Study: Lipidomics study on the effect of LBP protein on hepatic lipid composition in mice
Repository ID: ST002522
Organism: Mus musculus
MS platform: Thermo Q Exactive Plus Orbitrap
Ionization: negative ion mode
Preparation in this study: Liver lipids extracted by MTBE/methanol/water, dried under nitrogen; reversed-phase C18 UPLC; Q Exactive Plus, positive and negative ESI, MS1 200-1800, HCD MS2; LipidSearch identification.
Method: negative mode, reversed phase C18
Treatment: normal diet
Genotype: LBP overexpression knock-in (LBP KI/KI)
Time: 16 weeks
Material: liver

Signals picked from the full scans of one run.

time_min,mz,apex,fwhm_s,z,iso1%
2.71,447.906,3.9e4,30,-,-
2.77,490.929,5.3e4,33,-,-
2.80,636.384,6.1e4,10,-,-
2.82,720.441,8.2e4,19,-,-
2.84,565.380,1.1e5,10,-,-
2.84,541.419,5.3e4,11,-,-
2.84,326.268,4.6e4,10,-,-
2.84,224.997,3.8e4,39,-,-
2.86,305.916,5.5e4,47,-,-
2.86,363.873,4.2e4,30,-,-
2.89,834.290,1.9e5,14,1,45
2.89,620.320,1.5e5,11,-,-
2.89,714.287,1.1e5,12,-,-
2.89,736.270,1.0e5,14,-,-
2.89,612.385,7.5e4,11,1,52
2.89,762.292,4.6e4,15,-,-
2.89,896.261,4.0e4,9,-,-
2.91,698.316,3.4e5,9,1,34
2.91,766.303,2.8e5,11,1,40
2.91,902.277,1.2e5,11,1,38
2.91,782.275,7.9e4,12,-,-
2.91,301.544,7.9e4,15,-,-
2.91,866.227,4.2e4,8,-,-
2.91,804.257,4.0e4,9,-,-
2.91,892.250,3.9e4,9,-,-
2.93,508.337,3.0e5,14,1,32
2.93,772.320,3.0e5,12,1,32
2.93,558.330,1.8e5,12,1,31
2.93,840.307,1.6e5,11,1,42
2.93,626.317,1.2e5,12,1,43
2.93,228.958,9.9e4,11,-,-
2.93,850.262,8.2e4,9,-,-
2.93,688.308,8.0e4,12,-,-
2.93,970.264,7.9e4,9,-,-
2.93,908.293,7.7e4,9,-,-
2.93,720.307,7.3e4,14,1,41
2.93,788.293,6.6e4,9,-,-
2.93,682.338,6.6e4,12,-,-
2.93,918.248,4.9e4,8,-,-
2.93,378.855,4.4e4,38,-,-
2.95,230.954,3.1e5,163,-,-
2.95,210.948,2.3e5,96,-,-
2.95,306.935,2.1e5,135,-,-
2.95,280.936,1.3e5,185,-,-
2.95,652.320,9.0e4,11,-,-
2.95,694.304,8.4e4,11,-,-
2.95,710.287,7.8e4,12,-,-
2.95,713.282,6.5e4,11,-,-
2.95,840.244,6.4e4,9,-,-
2.95,778.274,6.3e4,12,-,-
2.95,228.159,5.7e4,23,-,-
2.95,585.348,5.5e4,13,-,-
2.95,215.024,5.5e4,75,-,-
2.95,271.005,5.0e4,27,-,-
2.95,222.048,4.9e4,58,-,-
2.95,513.340,4.3e4,30,-,-
2.95,262.136,4.0e4,49,-,-
2.98,236.013,8.0e4,53,-,-
2.98,715.292,5.0e4,9,-,-
2.98,214.953,4.9e4,42,-,-
2.98,284.193,4.2e4,9,-,-
2.98,285.169,4.1e4,31,-,-
2.98,231.003,4.1e4,27,-,-
3.00,594.375,2.2e5,12,1,32
3.00,231.122,4.7e4,62,-,-
3.02,666.395,8.4e4,15,-,-
3.02,467.239,4.1e4,34,-,-
3.02,344.133,3.9e4,50,-,-
3.04,625.229,5.1e4,8,-,-
3.04,275.148,4.8e4,63,-,-
3.07,684.268,2.7e5,12,1,35
3.07,471.329,2.0e5,17,1,37
3.07,746.238,2.0e5,11,-,-
3.07,752.255,1.3e5,12,1,36
3.07,814.226,1.3e5,13,-,-
3.07,538.265,1.1e5,12,-,-
3.07,564.268,8.7e4,12,-,-
3.07,961.621,5.9e4,7,-,-
3.07,594.286,4.7e4,9,-,-
3.07,778.175,4.4e4,9,-,-
3.07,258.950,4.0e4,90,-,-
3.09,610.264,3.4e5,12,1,27
3.09,678.251,2.6e5,12,1,33
3.09,648.218,1.0e5,12,-,-
3.09,600.257,9.2e4,11,-,-
3.09,578.274,8.5e4,8,-,-
3.09,882.210,7.7e4,9,-,-
3.09,540.262,5.3e4,8,-,-
3.09,690.224,4.9e4,7,-,-
3.09,808.208,4.8e4,9,-,-
3.09,622.237,4.7e4,9,-,-
3.09,674.239,3.9e4,7,-,-
3.11,580.231,1.2e5,12,-,-
3.11,716.205,9.1e4,9,-,-
3.11,820.242,8.7e4,9,-,-
3.11,694.220,7.3e4,7,-,-
3.11,626.235,7.1e4,9,-,-
3.11,632.254,6.3e4,12,-,-
3.11,830.193,6.2e4,8,-,-
3.11,888.229,5.2e4,9,-,-
